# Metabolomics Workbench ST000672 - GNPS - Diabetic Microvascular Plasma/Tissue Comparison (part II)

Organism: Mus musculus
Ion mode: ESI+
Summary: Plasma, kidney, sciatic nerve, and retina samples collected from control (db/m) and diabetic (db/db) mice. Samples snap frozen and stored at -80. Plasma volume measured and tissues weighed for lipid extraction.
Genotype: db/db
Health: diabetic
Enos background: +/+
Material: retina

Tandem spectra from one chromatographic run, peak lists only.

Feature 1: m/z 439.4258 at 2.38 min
| m/z | rel. int. |
|---|---|
| 59.064 | 5 |
| 88.115 | 30 |
| 133.092 | 8 |
| 169.017 | 5 |
| 239.149 | 22 |
| 240.155 | 6 |
| 321.212 | 100 |
| 327.280 | 10 |
| 335.197 | 5 |
| 379.172 | 18 |
| 379.244 | 8 |
| 379.263 | 16 |
| 381.237 | 5 |
| 422.348 | 55 |
| 439.423 | 66 |

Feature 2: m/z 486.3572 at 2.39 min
| m/z | rel. int. |
|---|---|
| 88.113 | 24 |
| 100.114 | 3 |
| 102.132 | 3 |
| 306.233 | 11 |
| 321.978 | 3 |
| 322.222 | 3 |
| 325.327 | 5 |
| 351.285 | 3 |
| 366.250 | 5 |
| 366.299 | 4 |
| 383.122 | 1 |
| 387.172 | 2 |
| 426.301 | 2 |
| 428.382 | 1 |
| 428.403 | 1 |
| 468.118 | 2 |
| 469.187 | 4 |
| 486.353 | 100 |

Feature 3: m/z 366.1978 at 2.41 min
| m/z | rel. int. |
|---|---|
| 88.113 | 45 |
| 201.046 | 12 |
| 223.111 | 4 |
| 279.093 | 100 |
| 282.184 | 6 |
| 306.239 | 4 |
| 349.180 | 4 |
| 349.295 | 9 |
| 349.311 | 7 |

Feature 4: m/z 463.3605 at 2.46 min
| m/z | rel. int. |
|---|---|
| 88.115 | 12 |
| 342.011 | 3 |
| 403.215 | 62 |
| 446.117 | 9 |
| 463.363 | 100 |

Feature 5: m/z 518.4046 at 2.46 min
| m/z | rel. int. |
|---|---|
| 171.105 | 5 |
| 227.128 | 21 |
| 245.133 | 11 |
| 307.261 | 10 |
| 313.275 | 18 |
| 483.364 | 100 |
| 501.386 | 9 |
| 518.399 | 68 |

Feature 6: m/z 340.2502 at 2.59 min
| m/z | rel. int. |
|---|---|
| 59.064 | 100 |
| 88.116 | 47 |
| 98.975 | 12 |
| 102.087 | 25 |
| 102.127 | 58 |
| 103.129 | 4 |
| 113.068 | 9 |
| 127.086 | 14 |
| 169.096 | 16 |
| 194.117 | 12 |
| 211.092 | 66 |
| 239.066 | 26 |
| 239.147 | 13 |
| 253.163 | 13 |
| 282.278 | 14 |
| 298.177 | 29 |
| 305.252 | 51 |
| 323.197 | 67 |

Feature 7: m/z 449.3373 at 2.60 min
| m/z | rel. int. |
|---|---|
| 59.063 | 34 |
| 88.114 | 5 |
| 125.097 | 2 |
| 376.323 | 6 |
| 386.352 | 2 |
| 389.020 | 5 |
| 389.221 | 2 |
| 389.250 | 9 |
| 431.250 | 2 |
| 449.339 | 100 |

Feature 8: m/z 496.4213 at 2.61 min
| m/z | rel. int. |
|---|---|
| 88.114 | 3 |
| 89.062 | 7 |
| 133.085 | 7 |
| 177.110 | 3 |
| 184.072 | 6 |
| 283.173 | 23 |
| 478.328 | 2 |
| 479.397 | 46 |
| 496.415 | 100 |

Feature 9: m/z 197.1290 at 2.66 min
| m/z | rel. int. |
|---|---|
| 113.035 | 45 |
| 113.958 | 9 |
| 137.106 | 6 |
| 137.903 | 11 |
| 141.091 | 6 |
| 152.065 | 4 |
| 152.929 | 11 |
| 154.976 | 13 |
| 155.080 | 33 |
| 155.092 | 6 |
| 155.112 | 9 |
| 155.981 | 26 |
| 165.066 | 18 |
| 167.078 | 2 |
| 167.088 | 3 |
| 169.104 | 13 |
| 182.107 | 14 |
| 197.132 | 100 |

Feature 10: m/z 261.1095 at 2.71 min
| m/z | rel. int. |
|---|---|
| 73.029 | 7 |
| 98.976 | 100 |
| 99.978 | 48 |
| 139.004 | 5 |
| 140.005 | 16 |
| 141.000 | 9 |
| 141.041 | 15 |
| 158.997 | 24 |
| 159.031 | 19 |
| 159.059 | 11 |
| 159.998 | 13 |
| 160.008 | 15 |
| 160.035 | 27 |
| 177.012 | 11 |
| 201.018 | 12 |
| 201.062 | 28 |
| 242.984 | 7 |

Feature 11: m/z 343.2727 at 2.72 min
| m/z | rel. int. |
|---|---|
| 59.064 | 100 |
| 88.113 | 34 |
| 88.125 | 5 |
| 100.115 | 7 |
| 127.087 | 19 |
| 163.074 | 23 |
| 178.895 | 5 |
| 223.028 | 11 |
| 241.995 | 11 |
| 242.047 | 8 |
| 256.166 | 31 |
| 282.278 | 12 |
| 283.263 | 12 |
| 283.283 | 9 |
| 284.266 | 68 |
| 326.169 | 10 |
| 326.185 | 6 |
| 343.270 | 43 |

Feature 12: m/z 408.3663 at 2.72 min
| m/z | rel. int. |
|---|---|
| 57.074 | 5 |
| 71.088 | 5 |
| 88.114 | 6 |
| 89.063 | 9 |
| 102.126 | 8 |
| 133.088 | 7 |
| 149.023 | 95 |
| 167.033 | 11 |
| 195.125 | 24 |
| 279.161 | 17 |
| 390.285 | 6 |
| 391.285 | 67 |
| 391.342 | 100 |
| 408.369 | 41 |

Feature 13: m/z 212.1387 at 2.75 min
| m/z | rel. int. |
|---|---|
| 84.086 | 10 |
| 89.058 | 14 |
| 89.069 | 5 |
| 94.069 | 11 |
| 128.043 | 46 |
| 133.087 | 13 |
| 168.083 | 7 |
| 170.088 | 16 |
| 170.132 | 11 |
| 177.120 | 14 |
| 195.123 | 100 |
| 212.142 | 67 |

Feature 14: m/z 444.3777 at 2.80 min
| m/z | rel. int. |
|---|---|
| 59.063 | 27 |
| 88.113 | 4 |
| 121.068 | 7 |
| 132.136 | 4 |
| 133.086 | 4 |
| 165.091 | 8 |
| 165.103 | 6 |
| 185.115 | 11 |
| 217.963 | 5 |
| 233.186 | 5 |
| 277.210 | 6 |
| 297.286 | 9 |
| 315.181 | 41 |
| 324.235 | 5 |
| 426.344 | 8 |
| 427.302 | 76 |
| 427.372 | 17 |
| 444.373 | 100 |

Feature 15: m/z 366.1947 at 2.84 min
| m/z | rel. int. |
|---|---|
| 88.114 | 41 |
| 201.049 | 6 |
| 223.110 | 9 |
| 269.171 | 4 |
| 279.091 | 100 |
| 282.178 | 5 |
| 349.239 | 4 |
| 349.292 | 6 |
| 366.200 | 50 |

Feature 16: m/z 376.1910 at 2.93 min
| m/z | rel. int. |
|---|---|
| 88.115 | 56 |
| 97.074 | 8 |
| 119.087 | 8 |
| 255.962 | 34 |
| 256.969 | 100 |
| 267.257 | 25 |
| 271.979 | 10 |
| 298.133 | 36 |
| 298.148 | 49 |
| 314.001 | 11 |
| 316.009 | 17 |
| 331.969 | 7 |
| 341.285 | 17 |
| 341.306 | 100 |
| 359.210 | 25 |
| 359.313 | 91 |
| 359.348 | 11 |
| 376.188 | 26 |

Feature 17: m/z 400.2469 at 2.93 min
| m/z | rel. int. |
|---|---|
| 88.113 | 100 |
| 271.154 | 22 |
| 273.258 | 4 |
| 277.213 | 4 |
| 339.966 | 9 |
| 365.293 | 4 |
| 365.309 | 9 |
| 383.276 | 25 |
| 383.301 | 9 |
| 400.250 | 66 |

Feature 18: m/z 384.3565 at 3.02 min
| m/z | rel. int. |
|---|---|
| 59.063 | 86 |
| 73.031 | 11 |
| 88.109 | 8 |
| 88.117 | 8 |
| 102.127 | 30 |
| 133.100 | 10 |
| 227.129 | 11 |
| 255.121 | 17 |
| 297.223 | 32 |
| 311.180 | 14 |
| 323.225 | 18 |
| 324.228 | 100 |
| 324.249 | 13 |
| 326.298 | 8 |
| 366.203 | 12 |
| 367.271 | 9 |
| 367.334 | 14 |
| 367.364 | 20 |

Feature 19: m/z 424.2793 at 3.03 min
| m/z | rel. int. |
|---|---|
| 177.111 | 6 |
| 237.146 | 17 |
| 239.147 | 28 |
| 266.155 | 5 |
| 308.294 | 4 |
| 323.226 | 100 |
| 341.242 | 8 |
| 383.252 | 6 |
| 407.329 | 9 |
| 407.346 | 4 |
| 422.267 | 7 |
| 424.283 | 79 |

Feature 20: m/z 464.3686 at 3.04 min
| m/z | rel. int. |
|---|---|
| 74.098 | 21 |
| 88.113 | 23 |
| 102.131 | 5 |
| 149.018 | 2 |
| 171.128 | 2 |
| 223.066 | 5 |
| 310.348 | 8 |
| 324.973 | 6 |
| 363.221 | 3 |
| 404.218 | 6 |
| 405.220 | 16 |
| 431.090 | 10 |
| 447.105 | 10 |
| 447.327 | 7 |
| 447.363 | 7 |
| 464.368 | 100 |

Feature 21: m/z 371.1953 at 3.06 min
| m/z | rel. int. |
|---|---|
| 59.063 | 22 |
| 88.076 | 4 |
| 88.114 | 22 |
| 89.115 | 8 |
| 111.043 | 5 |
| 129.053 | 8 |
| 147.063 | 5 |
| 259.189 | 10 |
| 310.314 | 10 |
| 311.162 | 9 |
| 326.304 | 100 |
| 330.242 | 26 |
| 354.345 | 11 |
| 354.371 | 5 |
| 371.195 | 22 |

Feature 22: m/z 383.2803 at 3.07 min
| m/z | rel. int. |
|---|---|
| 309.209 | 4 |
| 323.224 | 100 |

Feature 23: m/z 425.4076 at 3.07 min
| m/z | rel. int. |
|---|---|
| 100.112 | 12 |
| 239.145 | 11 |
| 240.151 | 12 |
| 323.197 | 4 |
| 323.227 | 33 |
| 324.228 | 100 |
| 326.308 | 7 |
| 342.251 | 5 |
| 365.218 | 5 |
| 365.256 | 6 |
| 367.283 | 20 |
| 380.346 | 9 |
| 384.223 | 7 |
| 384.249 | 9 |
| 407.384 | 4 |
| 408.313 | 6 |
| 425.410 | 10 |

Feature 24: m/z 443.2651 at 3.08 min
| m/z | rel. int. |
|---|---|
| 309.210 | 34 |
| 323.225 | 100 |
| 383.247 | 19 |
| 383.282 | 7 |
| 425.372 | 5 |
| 443.264 | 51 |

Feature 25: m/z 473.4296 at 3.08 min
| m/z | rel. int. |
|---|---|
| 88.078 | 4 |
| 88.112 | 70 |
| 301.130 | 3 |
| 310.213 | 8 |
| 413.263 | 34 |
| 414.257 | 6 |
| 473.431 | 100 |

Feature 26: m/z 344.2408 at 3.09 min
| m/z | rel. int. |
|---|---|
| 98.984 | 17 |
| 174.991 | 14 |
| 215.025 | 7 |
| 250.999 | 12 |
| 327.008 | 38 |
| 327.078 | 100 |
| 327.205 | 8 |
| 344.239 | 17 |

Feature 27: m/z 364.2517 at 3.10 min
| m/z | rel. int. |
|---|---|
| 253.253 | 5 |
| 254.255 | 6 |
| 255.257 | 12 |
| 323.226 | 73 |
| 327.292 | 7 |
| 328.292 | 4 |
| 329.295 | 100 |
| 347.305 | 62 |

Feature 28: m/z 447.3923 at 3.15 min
| m/z | rel. int. |
|---|---|
| 59.063 | 1 |
| 123.117 | 5 |
| 149.030 | 2 |
| 233.055 | 1 |
| 287.189 | 2 |
| 308.264 | 3 |
| 309.260 | 2 |
| 310.219 | 2 |
| 313.204 | 8 |
| 327.215 | 20 |
| 327.236 | 3 |
| 345.227 | 2 |
| 348.327 | 3 |
| 374.304 | 17 |
| 387.239 | 3 |
| 387.263 | 3 |
| 387.279 | 4 |
| 447.391 | 100 |

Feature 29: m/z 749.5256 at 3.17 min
| m/z | rel. int. |
|---|---|
| 367.286 | 4 |
| 405.228 | 9 |
| 465.247 | 19 |
| 615.458 | 10 |
| 629.477 | 61 |
| 689.492 | 100 |
| 749.518 | 54 |

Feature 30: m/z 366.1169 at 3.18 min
| m/z | rel. int. |
|---|---|
| 88.113 | 42 |
| 88.125 | 9 |
| 121.000 | 8 |
| 121.103 | 5 |
| 201.043 | 10 |
| 223.106 | 45 |
| 265.137 | 11 |
| 279.093 | 100 |
| 279.114 | 27 |
| 282.197 | 16 |
| 283.185 | 8 |
| 324.200 | 8 |
| 324.218 | 17 |
| 325.214 | 23 |
| 331.183 | 9 |
| 349.280 | 22 |
| 349.296 | 31 |
| 366.121 | 25 |

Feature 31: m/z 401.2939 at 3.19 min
| m/z | rel. int. |
|---|---|
| 88.115 | 12 |
| 89.120 | 4 |
| 210.116 | 4 |
| 311.294 | 23 |
| 312.299 | 100 |
| 323.228 | 49 |
| 323.249 | 4 |
| 341.085 | 7 |
| 341.100 | 13 |
| 383.259 | 12 |
| 383.335 | 5 |
| 384.283 | 12 |
| 401.292 | 24 |

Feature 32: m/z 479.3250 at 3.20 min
| m/z | rel. int. |
|---|---|
| 59.063 | 21 |
| 88.113 | 23 |
| 89.117 | 7 |
| 309.204 | 4 |
| 323.225 | 2 |
| 367.295 | 2 |
| 378.161 | 1 |
| 419.197 | 1 |
| 419.225 | 4 |
| 479.325 | 100 |

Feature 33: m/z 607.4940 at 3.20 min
| m/z | rel. int. |
|---|---|
| 323.224 | 100 |
| 341.236 | 5 |
| 547.253 | 18 |
| 607.499 | 82 |

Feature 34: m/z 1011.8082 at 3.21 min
| m/z | rel. int. |
|---|---|
| 309.204 | 5 |
| 401.258 | 4 |
| 653.508 | 4 |
| 667.519 | 86 |
| 727.515 | 4 |
| 727.545 | 10 |
| 951.729 | 4 |
| 951.774 | 7 |
| 1011.809 | 100 |

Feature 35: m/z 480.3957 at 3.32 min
| m/z | rel. int. |
|---|---|
| 59.064 | 13 |
| 88.113 | 100 |
| 89.117 | 41 |
| 90.119 | 6 |
| 338.180 | 13 |
| 420.211 | 7 |
| 463.381 | 10 |
| 480.398 | 79 |

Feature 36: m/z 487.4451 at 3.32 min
| m/z | rel. int. |
|---|---|
| 88.114 | 21 |
| 97.079 | 5 |
| 100.115 | 11 |
| 101.113 | 6 |
| 102.129 | 98 |
| 217.128 | 5 |
| 307.245 | 27 |
| 427.281 | 60 |
| 487.443 | 100 |

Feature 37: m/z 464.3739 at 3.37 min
| m/z | rel. int. |
|---|---|
| 74.099 | 47 |
| 88.115 | 11 |
| 171.135 | 4 |
| 207.033 | 7 |
| 223.062 | 10 |
| 341.013 | 7 |
| 341.029 | 3 |
| 342.028 | 2 |
| 381.229 | 3 |
| 391.277 | 4 |
| 423.314 | 3 |
| 429.089 | 16 |
| 429.349 | 4 |
| 447.096 | 9 |
| 464.369 | 100 |

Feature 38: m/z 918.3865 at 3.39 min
| m/z | rel. int. |
|---|---|
| 767.285 | 17 |
| 807.316 | 35 |
| 901.360 | 100 |
| 918.383 | 32 |

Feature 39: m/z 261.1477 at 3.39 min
| m/z | rel. int. |
|---|---|
| 98.977 | 100 |
| 99.980 | 16 |
| 139.004 | 12 |
| 140.002 | 30 |
| 141.005 | 18 |
| 141.029 | 5 |
| 141.038 | 15 |
| 158.999 | 12 |
| 159.013 | 5 |
| 159.030 | 28 |
| 159.997 | 9 |
| 160.040 | 12 |
| 178.013 | 7 |
| 201.067 | 12 |
| 201.108 | 8 |
| 220.058 | 6 |
| 220.096 | 18 |

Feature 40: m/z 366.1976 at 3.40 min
| m/z | rel. int. |
|---|---|
| 88.113 | 37 |
| 181.062 | 4 |
| 201.043 | 16 |
| 223.108 | 6 |
| 254.102 | 4 |
| 279.093 | 100 |
| 306.151 | 8 |
| 324.202 | 5 |

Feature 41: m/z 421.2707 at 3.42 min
| m/z | rel. int. |
|---|---|
| 59.062 | 22 |
| 88.114 | 15 |
| 113.000 | 14 |
| 169.027 | 69 |
| 198.959 | 23 |
| 212.978 | 10 |
| 214.954 | 15 |
| 256.989 | 12 |
| 257.004 | 51 |
| 300.992 | 22 |
| 313.003 | 12 |
| 314.006 | 25 |
| 326.050 | 25 |
| 338.182 | 23 |
| 338.973 | 53 |
| 361.044 | 19 |
| 404.160 | 12 |
| 421.268 | 100 |

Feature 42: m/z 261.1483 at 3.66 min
| m/z | rel. int. |
|---|---|
| 54.987 | 10 |
| 98.977 | 100 |
| 99.980 | 32 |
| 140.000 | 26 |
| 140.967 | 6 |
| 141.006 | 26 |
| 141.039 | 14 |
| 158.998 | 20 |
| 159.033 | 33 |
| 159.995 | 5 |
| 160.034 | 38 |
| 200.059 | 15 |
| 200.968 | 6 |
| 201.016 | 12 |
| 201.028 | 7 |
| 201.060 | 11 |
| 219.051 | 5 |
| 220.102 | 13 |

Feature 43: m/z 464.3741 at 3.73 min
| m/z | rel. int. |
|---|---|
| 74.098 | 28 |
| 88.114 | 4 |
| 125.000 | 1 |
| 184.073 | 2 |
| 341.015 | 1 |
| 391.286 | 1 |
| 391.340 | 2 |
| 423.323 | 10 |
| 447.116 | 1 |
| 447.262 | 1 |
| 447.292 | 3 |
| 464.380 | 100 |

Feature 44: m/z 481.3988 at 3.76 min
| m/z | rel. int. |
|---|---|
| 88.113 | 46 |
| 89.116 | 24 |
| 169.026 | 9 |
| 256.999 | 7 |
| 300.989 | 5 |
| 327.287 | 84 |
| 361.011 | 9 |
| 394.230 | 15 |
| 421.264 | 17 |
| 428.356 | 8 |
| 446.129 | 5 |
| 463.318 | 3 |
| 464.388 | 4 |
| 481.400 | 100 |

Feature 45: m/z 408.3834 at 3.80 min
| m/z | rel. int. |
|---|---|
| 149.023 | 100 |
| 167.034 | 15 |
| 279.159 | 10 |
| 391.284 | 53 |

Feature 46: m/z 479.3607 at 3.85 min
| m/z | rel. int. |
|---|---|
| 88.113 | 100 |
| 89.116 | 24 |

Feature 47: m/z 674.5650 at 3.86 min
| m/z | rel. int. |
|---|---|
| 283.139 | 5 |
| 284.297 | 100 |
| 284.329 | 6 |
| 323.200 | 5 |
| 545.293 | 22 |
| 550.930 | 5 |
| 639.438 | 5 |
| 657.470 | 12 |
| 674.558 | 14 |

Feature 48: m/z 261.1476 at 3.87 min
| m/z | rel. int. |
|---|---|
| 54.989 | 5 |
| 88.114 | 5 |
| 98.976 | 100 |
| 99.981 | 34 |
| 139.005 | 8 |
| 140.004 | 23 |
| 141.003 | 21 |
| 141.037 | 13 |
| 158.999 | 27 |
| 159.034 | 35 |
| 160.000 | 14 |
| 160.036 | 19 |
| 201.030 | 11 |
| 201.065 | 19 |
| 202.105 | 4 |
| 219.129 | 5 |
| 220.100 | 9 |
| 244.119 | 9 |

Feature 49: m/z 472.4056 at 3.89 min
| m/z | rel. int. |
|---|---|
| 59.063 | 10 |
| 88.113 | 6 |
| 102.126 | 5 |
| 315.177 | 10 |
| 413.262 | 45 |
| 413.292 | 5 |
| 414.268 | 100 |
| 427.320 | 4 |
| 430.251 | 4 |
| 472.407 | 90 |

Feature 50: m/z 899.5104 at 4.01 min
| m/z | rel. int. |
|---|---|
| 891.372 | 100 |
| 892.346 | 5 |
| 892.376 | 11 |
| 899.523 | 11 |

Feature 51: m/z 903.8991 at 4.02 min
| m/z | rel. int. |
|---|---|
| 768.290 | 9 |
| 808.321 | 7 |
| 885.364 | 14 |
| 886.366 | 100 |
| 887.369 | 41 |
| 888.371 | 10 |
| 903.894 | 4 |

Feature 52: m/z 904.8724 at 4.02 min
| m/z | rel. int. |
|---|---|
| 769.288 | 8 |
| 809.320 | 6 |
| 885.363 | 35 |
| 886.367 | 9 |
| 887.369 | 100 |
| 888.370 | 22 |
| 904.863 | 13 |

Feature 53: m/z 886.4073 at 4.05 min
| m/z | rel. int. |
|---|---|
| 119.086 | 6 |
| 571.163 | 6 |
| 572.166 | 7 |
| 649.210 | 17 |
| 650.214 | 31 |
| 689.240 | 17 |
| 690.243 | 41 |
| 729.270 | 4 |
| 730.273 | 13 |
| 767.288 | 30 |
| 768.290 | 100 |
| 807.318 | 14 |
| 808.322 | 83 |
| 883.531 | 9 |

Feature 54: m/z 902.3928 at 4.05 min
| m/z | rel. int. |
|---|---|
| 649.209 | 7 |
| 689.239 | 8 |
| 767.285 | 17 |
| 807.317 | 14 |
| 885.363 | 100 |
| 886.613 | 6 |
| 887.084 | 8 |
| 887.312 | 7 |
| 887.539 | 8 |
| 887.762 | 6 |
| 902.390 | 14 |

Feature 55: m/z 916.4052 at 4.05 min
| m/z | rel. int. |
|---|---|
| 689.241 | 10 |
| 767.286 | 16 |
| 807.319 | 15 |
| 885.365 | 100 |
| 886.371 | 5 |
| 902.390 | 9 |
| 907.349 | 5 |
| 908.354 | 7 |
| 916.404 | 19 |

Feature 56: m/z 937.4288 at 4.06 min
| m/z | rel. int. |
|---|---|
| 767.291 | 4 |
| 885.362 | 100 |
| 902.388 | 18 |
| 937.425 | 10 |

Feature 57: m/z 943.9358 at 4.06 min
| m/z | rel. int. |
|---|---|
| 59.062 | 7 |
| 807.323 | 7 |
| 885.361 | 100 |
| 886.370 | 64 |
| 887.370 | 10 |
| 902.377 | 7 |
| 903.396 | 6 |
| 904.341 | 5 |
| 904.838 | 10 |
| 905.344 | 52 |
| 905.854 | 7 |
| 935.840 | 7 |

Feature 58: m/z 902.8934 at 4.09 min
| m/z | rel. int. |
|---|---|
| 689.241 | 4 |
| 767.287 | 11 |
| 768.292 | 5 |
| 807.318 | 8 |
| 885.363 | 100 |
| 886.366 | 75 |
| 902.892 | 5 |

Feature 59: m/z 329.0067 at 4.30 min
| m/z | rel. int. |
|---|---|
| 80.980 | 4 |
| 98.986 | 100 |
| 137.051 | 5 |
| 174.993 | 37 |
| 176.987 | 20 |
| 250.999 | 27 |
| 252.998 | 40 |
| 270.150 | 5 |
| 294.205 | 12 |
| 312.331 | 11 |
| 329.007 | 86 |

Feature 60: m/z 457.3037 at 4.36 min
| m/z | rel. int. |
|---|---|
| 88.113 | 5 |
| 155.031 | 7 |
| 173.040 | 14 |
| 285.168 | 10 |
| 397.292 | 100 |
| 415.308 | 6 |
| 457.303 | 9 |

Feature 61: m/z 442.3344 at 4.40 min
| m/z | rel. int. |
|---|---|
| 73.031 | 6 |
| 88.114 | 65 |
| 100.111 | 24 |
| 102.124 | 3 |
| 102.130 | 26 |
| 103.095 | 3 |
| 217.938 | 10 |
| 259.978 | 16 |
| 278.000 | 14 |
| 327.280 | 15 |
| 355.206 | 6 |
| 360.314 | 16 |
| 407.260 | 27 |
| 407.391 | 17 |
| 425.248 | 7 |
| 425.300 | 24 |
| 425.370 | 15 |
| 442.339 | 100 |

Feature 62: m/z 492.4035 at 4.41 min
| m/z | rel. int. |
|---|---|
| 88.114 | 10 |
| 102.129 | 100 |
| 475.293 | 4 |
| 492.403 | 60 |

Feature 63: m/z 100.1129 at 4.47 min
| m/z | rel. int. |
|---|---|
| 55.057 | 100 |
| 58.070 | 5 |
| 83.087 | 86 |
| 100.114 | 97 |

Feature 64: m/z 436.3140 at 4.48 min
| m/z | rel. int. |
|---|---|
| 113.129 | 5 |
| 149.023 | 87 |
| 167.031 | 12 |
| 279.155 | 14 |
| 374.266 | 4 |
| 376.285 | 31 |
| 391.282 | 100 |
| 419.313 | 11 |

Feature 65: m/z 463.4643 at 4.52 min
| m/z | rel. int. |
|---|---|
| 58.068 | 2 |
| 59.064 | 2 |
| 126.105 | 1 |
| 164.986 | 1 |
| 179.005 | 2 |
| 180.003 | 1 |
| 235.196 | 1 |
| 289.278 | 1 |
| 324.317 | 5 |
| 390.377 | 11 |
| 421.362 | 1 |
| 427.242 | 1 |
| 428.249 | 22 |
| 445.213 | 1 |
| 445.380 | 3 |
| 446.122 | 2 |
| 446.437 | 3 |
| 463.459 | 100 |

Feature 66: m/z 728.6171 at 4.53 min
| m/z | rel. int. |
|---|---|
| 149.022 | 36 |
| 167.033 | 10 |
| 261.149 | 4 |
| 279.158 | 13 |
| 391.283 | 100 |

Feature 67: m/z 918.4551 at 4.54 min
| m/z | rel. int. |
|---|---|
| 223.971 | 2 |
| 503.185 | 37 |
| 733.453 | 2 |
| 831.419 | 17 |
| 918.459 | 100 |

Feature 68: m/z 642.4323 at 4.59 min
| m/z | rel. int. |
|---|---|
| 105.071 | 7 |
| 239.237 | 21 |
| 367.284 | 5 |
| 385.295 | 65 |
| 487.340 | 41 |
| 505.350 | 100 |
| 625.409 | 82 |
| 642.434 | 98 |

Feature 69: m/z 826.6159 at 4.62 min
| m/z | rel. int. |
|---|---|
| 149.023 | 26 |
| 167.033 | 9 |
| 261.148 | 5 |
| 275.166 | 4 |
| 279.160 | 9 |
| 391.284 | 100 |
| 419.315 | 97 |
| 427.287 | 9 |
| 436.342 | 17 |
| 641.526 | 4 |
| 667.524 | 4 |
| 685.479 | 19 |
| 826.617 | 36 |

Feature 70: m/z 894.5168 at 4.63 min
| m/z | rel. int. |
|---|---|
| 479.187 | 16 |
| 503.188 | 4 |
| 695.501 | 86 |
| 807.423 | 8 |
| 894.529 | 100 |

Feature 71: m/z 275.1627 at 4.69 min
| m/z | rel. int. |
|---|---|
| 56.967 | 4 |
| 88.115 | 27 |
| 98.975 | 29 |
| 98.986 | 6 |
| 113.951 | 67 |
| 154.975 | 100 |
| 173.094 | 8 |
| 174.002 | 49 |
| 256.971 | 81 |
| 258.175 | 18 |

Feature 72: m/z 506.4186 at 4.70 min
| m/z | rel. int. |
|---|---|
| 88.113 | 100 |
| 433.386 | 14 |
| 506.420 | 52 |

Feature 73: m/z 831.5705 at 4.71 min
| m/z | rel. int. |
|---|---|
| 413.264 | 96 |
| 441.294 | 100 |
| 831.569 | 74 |

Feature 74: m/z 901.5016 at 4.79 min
| m/z | rel. int. |
|---|---|
| 503.181 | 4 |
| 503.458 | 6 |
| 505.202 | 20 |
| 623.494 | 20 |
| 624.505 | 100 |
| 697.518 | 23 |
| 884.534 | 19 |
| 901.506 | 52 |
